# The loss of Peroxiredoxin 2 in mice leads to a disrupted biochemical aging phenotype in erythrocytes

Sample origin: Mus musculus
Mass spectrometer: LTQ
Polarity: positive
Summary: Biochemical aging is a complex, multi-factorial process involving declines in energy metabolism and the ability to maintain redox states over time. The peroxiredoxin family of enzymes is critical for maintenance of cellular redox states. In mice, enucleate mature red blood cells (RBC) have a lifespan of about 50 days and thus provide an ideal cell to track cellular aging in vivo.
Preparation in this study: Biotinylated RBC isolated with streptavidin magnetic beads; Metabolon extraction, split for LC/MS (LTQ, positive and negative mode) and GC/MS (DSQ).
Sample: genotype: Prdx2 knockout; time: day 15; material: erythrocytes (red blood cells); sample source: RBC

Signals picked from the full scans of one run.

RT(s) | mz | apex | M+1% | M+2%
275 | 115.2 | 1.5e4 | - | -
275 | 569.3 | 9.3e3 | - | -
275 | 746.6 | 7.2e3 | - | -
275 | 549.2 | 7.0e3 | - | -
275 | 461.0 | 6.7e3 | - | -
275 | 541.3 | 6.6e3 | - | -
275 | 467.3 | 6.4e3 | - | -
276 | 373.2 | 3.4e4 | - | -
276 | 372.3 | 3.1e4 | - | -
276 | 374.2 | 1.8e4 | - | -
276 | 371.3 | 1.4e4 | - | -
276 | 568.6 | 1.3e4 | - | -
276 | 360.2 | 1.2e4 | - | -
276 | 457.1 | 1.1e4 | - | -
276 | 456.2 | 9.0e3 | - | -
276 | 370.3 | 8.9e3 | - | -
276 | 459.1 | 8.3e3 | - | -
276 | 465.9 | 8.3e3 | - | -
276 | 381.3 | 8.0e3 | - | -
276 | 468.0 | 6.8e3 | - | -
276 | 286.1 | 2.0e4 | - | -
276 | 584.0 | 1.9e4 | - | -
276 | 465.2 | 1.8e4 | 48 | -
276 | 536.2 | 1.5e4 | 40 | -
276 | 578.0 | 1.1e4 | - | -
276 | 580.0 | 1.1e4 | 30 | -
276 | 458.1 | 7.2e3 | - | -
276 | 762.3 | 7.0e3 | - | -
276 | 571.1 | 6.9e3 | - | -
276 | 284.2 | 3.2e4 | - | -
276 | 312.2 | 2.4e4 | - | -
276 | 306.2 | 1.5e4 | - | -
276 | 567.1 | 9.5e3 | - | -
276 | 463.4 | 8.0e3 | - | -
276 | 376.2 | 7.7e3 | - | -
277 | 594.9 | 1.5e4 | - | -
277 | 582.1 | 1.1e4 | - | -
277 | 591.0 | 8.6e3 | 40 | -
277 | 379.2 | 8.0e3 | - | -
277 | 269.2 | 6.1e4 | - | -
277 | 337.2 | 5.2e4 | - | -
277 | 270.2 | 3.1e4 | - | -
277 | 606.0 | 2.8e4 | 40 | -
277 | 317.2 | 2.2e4 | - | -
277 | 399.2 | 1.7e4 | - | -
277 | 420.2 | 1.6e4 | - | -
277 | 596.2 | 1.5e4 | 32 | -
277 | 400.2 | 1.2e4 | - | -
277 | 414.3 | 1.1e4 | - | -
277 | 416.1 | 1.0e4 | - | -
277 | 436.0 | 8.6e3 | - | -
277 | 604.5 | 7.6e3 | - | -
277 | 625.8 | 6.7e3 | - | -
278 | 313.2 | 3.9e4 | - | -
278 | 267.2 | 2.5e4 | - | -
278 | 408.7 | 1.9e4 | - | -
278 | 322.3 | 1.8e4 | - | -
278 | 345.1 | 1.4e4 | - | -
278 | 413.5 | 1.2e4 | - | -
278 | 643.1 | 1.2e4 | - | -
278 | 421.2 | 1.1e4 | - | -
278 | 415.3 | 1.0e4 | - | -
278 | 502.2 | 9.2e3 | - | -
278 | 602.2 | 9.1e3 | - | -
278 | 497.3 | 6.9e3 | - | -
278 | 329.2 | 2.5e4 | - | -
278 | 261.1 | 2.3e4 | - | -
278 | 612.8 | 2.1e4 | - | -
278 | 445.3 | 1.4e4 | - | -
278 | 608.4 | 1.3e4 | 53 | -
278 | 291.2 | 1.2e4 | - | -
278 | 404.2 | 1.1e4 | - | -
278 | 361.2 | 8.2e3 | - | -
278 | 422.2 | 7.4e3 | - | -
278 | 494.2 | 6.9e3 | - | -
278 | 611.3 | 6.8e3 | - | -
278 | 362.2 | 6.8e3 | - | -
278 | 452.1 | 6.3e3 | - | -
279 | 629.4 | 2.5e4 | - | -
279 | 624.2 | 1.1e4 | - | -
279 | 603.6 | 8.1e3 | - | -
279 | 623.1 | 7.9e3 | - | -
279 | 628.0 | 3.8e4 | - | -
279 | 639.0 | 3.3e4 | - | -
279 | 390.4 | 1.3e4 | - | -
279 | 351.2 | 7.1e3 | - | -
279 | 635.0 | 1.4e4 | - | -
279 | 640.4 | 1.3e4 | - | -
279 | 352.2 | 1.2e4 | - | -
279 | 425.3 | 1.1e4 | - | -
279 | 631.5 | 7.1e3 | - | -
280 | 650.1 | 5.1e4 | 45 | -
280 | 290.1 | 1.3e4 | - | -
280 | 641.4 | 1.2e4 | - | -
280 | 411.0 | 3.9e4 | - | -
280 | 648.3 | 1.2e4 | - | -
280 | 637.1 | 1.1e4 | - | -
280 | 339.2 | 1.1e4 | - | -
280 | 645.7 | 1.0e4 | - | -
280 | 406.0 | 8.2e3 | - | -
280 | 416.2 | 7.3e3 | - | -
280 | 538.1 | 6.7e3 | - | -
280 | 552.1 | 6.5e3 | - | -
281 | 241.1 | 5.0e4 | - | -
281 | 661.0 | 3.1e4 | 57 | -
281 | 240.0 | 2.5e4 | - | -
281 | 662.4 | 1.5e4 | - | -
281 | 633.0 | 9.1e3 | - | -
281 | 386.4 | 8.7e3 | - | -
281 | 444.2 | 7.9e3 | - | -
281 | 245.1 | 5.8e4 | - | -
281 | 282.0 | 3.3e4 | - | -
281 | 242.1 | 2.8e4 | - | -
281 | 413.1 | 1.7e4 | 30 | -
281 | 673.6 | 1.4e4 | - | -
281 | 659.4 | 8.2e3 | - | -
281 | 533.3 | 7.8e3 | - | -
281 | 647.7 | 7.4e3 | - | -
281 | 672.0 | 4.3e4 | - | -
281 | 435.3 | 1.3e4 | 47 | -
281 | 453.2 | 1.2e4 | - | -
281 | 527.4 | 6.0e3 | - | -
282 | 683.0 | 3.9e4 | 52 | -
282 | 670.5 | 1.1e4 | - | -
282 | 675.7 | 7.0e3 | - | -
282 | 351.5 | 6.5e3 | - | -
282 | 686.7 | 6.1e3 | - | -
282 | 654.4 | 6.0e3 | - | -
282 | 694.2 | 4.2e4 | 44 | -
282 | 410.2 | 2.9e4 | - | -
282 | 559.0 | 2.7e4 | 56 | -
282 | 689.8 | 2.2e4 | 56 | -
282 | 550.4 | 1.8e4 | - | -
282 | 551.1 | 1.5e4 | - | -
282 | 693.1 | 1.3e4 | - | -
282 | 692.1 | 1.2e4 | - | -
282 | 701.5 | 1.1e4 | 49 | -
282 | 557.1 | 1.0e4 | - | -
282 | 405.4 | 9.0e3 | - | -
282 | 381.5 | 9.0e3 | - | -
282 | 699.1 | 7.5e3 | - | -
283 | 705.2 | 4.8e4 | 50 | -
283 | 567.7 | 3.8e4 | - | -
283 | 700.8 | 2.8e4 | - | -
283 | 343.2 | 1.7e4 | - | -
283 | 573.0 | 1.6e4 | - | -
283 | 696.3 | 1.4e4 | - | -
283 | 344.2 | 1.3e4 | - | -
283 | 566.1 | 1.0e4 | - | -
283 | 687.5 | 7.3e3 | - | -
283 | 430.2 | 7.3e3 | - | -
283 | 511.2 | 6.5e3 | - | -
283 | 576.6 | 6.0e4 | - | -
283 | 716.2 | 5.6e4 | 51 | -
283 | 577.5 | 5.6e4 | 60 | 25
283 | 129.1 | 4.8e4 | - | -
283 | 711.8 | 3.6e4 | - | -
283 | 568.7 | 2.9e4 | - | -
283 | 722.9 | 2.5e4 | 67 | -
283 | 569.7 | 2.0e4 | 53 | -
283 | 423.1 | 1.6e4 | 35 | -
283 | 582.3 | 1.2e4 | - | -
283 | 565.5 | 1.1e4 | - | -
283 | 703.2 | 1.1e4 | - | -
283 | 564.3 | 1.0e4 | - | -
283 | 303.1 | 8.9e3 | - | -
283 | 562.7 | 8.3e3 | - | -
283 | 646.2 | 7.7e3 | - | -
283 | 449.2 | 7.0e3 | - | -
283 | 421.2 | 6.9e3 | - | -
283 | 443.4 | 6.4e3 | - | -
284 | 440.2 | 6.1e4 | - | -
284 | 445.3 | 3.7e4 | 36 | -
284 | 718.3 | 2.2e4 | 37 | -
284 | 714.2 | 2.1e4 | - | -
284 | 574.2 | 1.6e4 | - | -
284 | 406.5 | 8.4e3 | - | -
284 | 548.2 | 3.7e4 | - | -
284 | 587.5 | 3.1e4 | 35 | -
284 | 580.3 | 2.6e4 | - | -
284 | 729.3 | 2.5e4 | - | -
284 | 733.8 | 2.2e4 | - | -
284 | 571.6 | 2.0e4 | - | -
284 | 591.4 | 1.8e4 | - | -
284 | 720.9 | 1.2e4 | - | -
284 | 362.4 | 6.5e3 | - | -
284 | 806.9 | 6.1e3 | - | -
284 | 592.3 | 1.9e4 | - | -
284 | 584.9 | 1.6e4 | - | -
284 | 583.6 | 1.4e4 | - | -
284 | 365.2 | 9.6e3 | - | -
284 | 474.2 | 6.2e3 | - | -
285 | 589.3 | 3.8e4 | - | -
285 | 489.3 | 3.7e4 | 34 | -
285 | 601.3 | 2.5e4 | - | -
285 | 744.7 | 1.9e4 | - | -
285 | 752.2 | 1.6e4 | - | -
285 | 746.5 | 1.4e4 | - | -
285 | 495.8 | 1.2e4 | - | -
285 | 398.2 | 1.2e4 | - | -
